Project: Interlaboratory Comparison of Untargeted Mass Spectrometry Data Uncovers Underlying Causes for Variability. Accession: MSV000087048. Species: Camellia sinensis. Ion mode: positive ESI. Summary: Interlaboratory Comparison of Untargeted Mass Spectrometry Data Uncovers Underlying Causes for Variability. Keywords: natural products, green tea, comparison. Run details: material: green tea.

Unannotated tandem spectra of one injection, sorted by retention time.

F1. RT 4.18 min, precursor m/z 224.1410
strong (>30%): 93.070 165.055
medium (5-30%): 79.055 97.968 101.951 119.048 121.065 166.060 182.960
weak (<5%): 58.064 60.081 91.053 94.076 114.942 122.067 137.964 141.958 142.975

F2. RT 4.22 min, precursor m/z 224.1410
strong (>30%): 93.070 165.055
medium (5-30%): 79.052 97.969 101.951 121.065 121.073 141.958 166.057
weak (<5%): 91.054 94.073 119.050 122.071 125.097 137.961 137.972 138.972 141.935 166.071 182.959

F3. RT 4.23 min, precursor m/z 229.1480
strong (>30%): 109.104 148.909 156.083 173.921 184.075 191.931
medium (5-30%): 94.080 104.909 108.064 125.098 126.059 127.100 137.962 145.095 145.935 146.115 149.908 150.909 153.018 166.921 173.055 175.155 183.084 184.087 185.082 186.094 188.243 189.932 189.942 190.934 194.146 212.067 212.133 227.140

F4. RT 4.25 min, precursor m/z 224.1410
strong (>30%): 93.070 165.055
medium (5-30%): 79.055 97.969 101.950 119.050 121.065 141.958 166.058
weak (<5%): 58.065 60.080 91.055 122.072 138.973 141.932 142.978 145.101 167.062 182.964 195.056

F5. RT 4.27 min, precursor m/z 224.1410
strong (>30%): 93.071 165.055
medium (5-30%): 79.055 97.969 101.951 119.050 121.066 166.058 167.060
weak (<5%): 58.065 60.080 77.037 94.073 98.963 122.071 135.116 137.963 138.972 141.938 141.959 167.073 182.963

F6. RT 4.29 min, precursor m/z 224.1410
strong (>30%): 121.065 165.056
medium (5-30%): 79.055 93.070 97.970 101.951 166.057
weak (<5%): 60.082 91.054 94.074 119.049 122.069 137.965 138.974 141.957 142.977 167.067 182.962

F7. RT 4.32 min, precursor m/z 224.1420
strong (>30%): 93.070 165.055
medium (5-30%): 58.066 79.055 97.971 101.952 121.066 166.059
weak (<5%): 60.081 91.054 119.047 122.069 137.966 138.973 141.956 142.978 167.068 182.964

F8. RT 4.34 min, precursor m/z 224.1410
strong (>30%): 93.071 165.055
medium (5-30%): 79.055 97.970 101.951 119.051 121.066 141.959 166.058 167.073
weak (<5%): 58.065 91.053 99.968 103.058 137.962 141.937 177.052 179.125 182.961

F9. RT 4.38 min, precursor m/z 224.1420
strong (>30%): 93.071 165.055
medium (5-30%): 94.073 97.969 101.951 119.048 121.066 166.059
weak (<5%): 79.054 91.054 138.970 142.976 167.071

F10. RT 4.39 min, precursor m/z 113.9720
strong (>30%): 58.063 59.072 72.936 77.040 89.038 91.055
medium (5-30%): 65.039 74.097 74.937 75.026 83.993 85.065 90.043

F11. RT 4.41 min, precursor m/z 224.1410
strong (>30%): 93.070 165.056
medium (5-30%): 60.082 79.056 97.970 101.949 121.066 166.059
weak (<5%): 91.056 94.074 103.057 119.050 137.964 141.937 142.977 167.070 182.964

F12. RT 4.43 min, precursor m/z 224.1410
strong (>30%): 93.071 165.055
medium (5-30%): 79.056 97.970 101.950 121.066 141.960 166.059
weak (<5%): 58.066 91.053 94.073 119.050 120.055 137.966 138.974 167.061 182.962

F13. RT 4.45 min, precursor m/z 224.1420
strong (>30%): 93.071 165.056
medium (5-30%): 79.054 97.970 101.951 121.066 166.058
weak (<5%): 58.065 60.081 91.059 99.970 119.050 122.068 137.965 141.961 147.045 207.033

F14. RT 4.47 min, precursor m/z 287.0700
strong (>30%): 139.039 249.052
medium (5-30%): 72.058 111.925 123.046 125.001 133.102 157.101 159.077 163.040 165.058 165.911 167.035 167.074 177.049 177.071 182.156 189.089 189.130 204.885 206.938 206.983 207.069 227.840 228.888 229.130 243.086 245.117 249.112 284.688

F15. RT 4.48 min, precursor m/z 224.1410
strong (>30%): 93.071 165.055
medium (5-30%): 58.065 60.081 79.055 97.969 101.950 121.066 166.058
weak (<5%): 77.036 91.056 119.051 120.053 122.067 137.968 138.971 141.938 141.958 154.048 167.060 182.965

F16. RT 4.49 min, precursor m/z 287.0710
strong (>30%): 95.088 123.046 139.041 228.262
medium (5-30%): 53.911 68.961 93.071 99.051 107.079 107.089 109.102 140.047 147.044 149.130 165.053 167.045 191.029 201.083 207.020 212.105 213.130 213.160 217.128 227.041 229.145 229.875 241.050 241.823 249.041 249.053 249.877 250.055 273.186

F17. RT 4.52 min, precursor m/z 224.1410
strong (>30%): 165.055
medium (5-30%): 79.055 93.070 97.970 101.952 119.051 121.065 166.059
weak (<5%): 58.065 60.081 91.054 122.069 137.962 141.960 182.967

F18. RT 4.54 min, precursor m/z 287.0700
strong (>30%): 95.084 139.039
medium (5-30%): 79.057 99.120 107.022 121.060 123.044 123.118 135.081 135.122 147.118 149.132 151.064 161.097 163.039 163.100 165.033 165.090 165.907 168.133 169.048 174.054 180.877 207.058 207.072 208.237 209.082 240.181 247.141 249.042 249.867 255.142 255.181 267.060 271.176 273.188

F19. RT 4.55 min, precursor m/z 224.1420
strong (>30%): 93.070 121.066 165.056
medium (5-30%): 79.054 97.969 101.951 166.059
weak (<5%): 58.065 77.041 91.057 94.075 119.051 122.067 137.966 138.969 141.957 142.979 182.964

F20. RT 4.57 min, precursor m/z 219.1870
strong (>30%): 203.144
medium (5-30%): 118.922 119.049 119.086 136.931 161.134 178.125 204.147
weak (<5%): 121.101 133.101 163.040

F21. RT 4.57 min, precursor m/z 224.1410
strong (>30%): 165.055
medium (5-30%): 79.055 93.071 97.970 101.951 121.065 166.059
weak (<5%): 58.064 60.081 91.057 119.052 122.071 141.934 141.962 182.963

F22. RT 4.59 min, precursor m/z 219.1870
strong (>30%): 136.932 178.123 203.144
medium (5-30%): 91.054 93.071 118.920 119.049 121.102 135.043 161.134 163.040 204.146
weak (<5%): 95.974 133.099 185.131

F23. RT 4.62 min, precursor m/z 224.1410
strong (>30%): 165.056
medium (5-30%): 79.054 93.070 97.968 101.950 121.065
weak (<5%): 91.055 94.074 119.049 122.068 141.960 166.060

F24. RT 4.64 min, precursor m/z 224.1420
strong (>30%): 121.066 165.055
medium (5-30%): 58.064 79.055 93.071 97.969 101.950 141.957 166.058
weak (<5%): 77.039 91.056 119.049 122.069 138.972 141.936

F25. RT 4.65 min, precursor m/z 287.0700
strong (>30%): 139.040 249.045
medium (5-30%): 81.875 95.049 121.101 123.041 140.040 143.092 147.046 150.106 151.036 151.066 163.040 165.052 167.036 177.092 203.033 207.067 218.121 223.104 250.048 255.182

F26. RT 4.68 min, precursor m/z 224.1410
strong (>30%): 93.070 165.055
medium (5-30%): 79.055 97.968 101.950 121.066 163.148 166.061 180.174 208.169
weak (<5%): 58.068 60.080 81.071 83.086 91.056 95.086 97.102 119.049 124.111 125.096 137.966 141.934 141.958 163.071 173.134 181.159 182.962

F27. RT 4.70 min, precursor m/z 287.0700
strong (>30%): 139.042 163.071
medium (5-30%): 109.102 119.087 123.045 135.082 143.086 147.048 147.077 165.052 165.913 166.030 173.103 175.024 177.091 193.009 205.096 207.072 208.038 210.093 225.102 231.068 245.047 245.073 249.021 249.051 259.062 264.233 267.154 269.046 271.164 273.080 273.257

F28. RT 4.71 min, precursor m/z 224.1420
strong (>30%): 93.070 165.056
medium (5-30%): 79.056 97.970 101.951 119.049 121.065 141.957 163.074 166.060
weak (<5%): 58.066 91.054 121.102 122.066 137.966 142.977 180.176 182.963

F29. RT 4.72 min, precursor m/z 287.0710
strong (>30%): 139.040 163.073 177.088
medium (5-30%): 119.081 137.121 145.102 147.046 149.090 159.078 162.058 163.036 163.105 164.075 164.091 165.914 186.071 189.057 205.051 206.048 207.098 209.048 210.088 210.101 217.114 225.118 247.019 247.039 249.050 249.079 253.148 263.107 273.150 275.107

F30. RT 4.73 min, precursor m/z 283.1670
strong (>30%): 177.090
medium (5-30%): 178.091 207.100
weak (<5%): 163.071 208.100 253.142

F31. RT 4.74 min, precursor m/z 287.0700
strong (>30%): 139.040
medium (5-30%): 123.047 124.116 147.042 151.037 151.047 157.103 163.038 163.073 165.055 167.107 173.128 175.077 186.002 191.065 203.107 205.045 207.066 207.900 209.027 245.079 245.120 245.134 249.029 249.056 249.185 249.873 273.188

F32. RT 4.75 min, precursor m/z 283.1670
strong (>30%): 177.089
medium (5-30%): 160.993 161.046 178.091 183.118 198.997 203.097 207.098 209.104 213.886 243.060 245.084 257.027
weak (<5%): 55.016 98.975 108.087 135.082 175.001 200.915 201.072 202.984 203.146 218.105 221.056 231.015 238.106 243.118 245.001 253.041 253.081 255.266

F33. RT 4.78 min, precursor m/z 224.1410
strong (>30%): 93.070 165.055
medium (5-30%): 79.054 97.969 101.950 119.050 121.065 166.057 182.962
weak (<5%): 94.075 99.969 137.964 141.937 167.063

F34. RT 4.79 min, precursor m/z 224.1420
strong (>30%): 93.070 165.055
medium (5-30%): 79.055 97.970 101.951 121.065 166.059
weak (<5%): 58.066 119.048 122.068 137.966 138.969 141.936 141.960 174.054 192.065

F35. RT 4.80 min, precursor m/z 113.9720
strong (>30%): 59.072 72.937 74.936 77.045 89.038 98.985
medium (5-30%): 80.932 102.055

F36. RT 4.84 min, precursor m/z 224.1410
strong (>30%): 93.070 165.055
medium (5-30%): 79.055 97.969 101.952 119.050 121.065 141.961 166.059
weak (<5%): 58.065 60.081 100.111 109.101 122.070 137.967 138.969 141.939 182.963

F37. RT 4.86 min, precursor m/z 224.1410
strong (>30%): 93.070 165.056
medium (5-30%): 79.054 97.970 101.950 121.065 166.058
weak (<5%): 58.065 60.081 91.055 99.968 119.052 122.067 137.964 141.961

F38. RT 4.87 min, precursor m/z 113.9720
strong (>30%): 77.039
medium (5-30%): 58.065 59.073 65.039 67.052 69.045 72.938 74.096 89.035 93.003 95.023 100.074 100.914

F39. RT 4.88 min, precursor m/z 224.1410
strong (>30%): 93.070 121.066 165.055
medium (5-30%): 79.054 101.950 166.058
weak (<5%): 58.065 97.970 119.050 122.072 137.963 138.974 166.070 182.958

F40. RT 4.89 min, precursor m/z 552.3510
strong (>30%): 104.107 184.075 534.318
medium (5-30%): 412.209 452.237 516.302
weak (<5%): 105.110 145.104 185.074 250.106 258.115 278.121 397.187 414.790 434.229 453.245 454.246 535.314 535.338 536.317
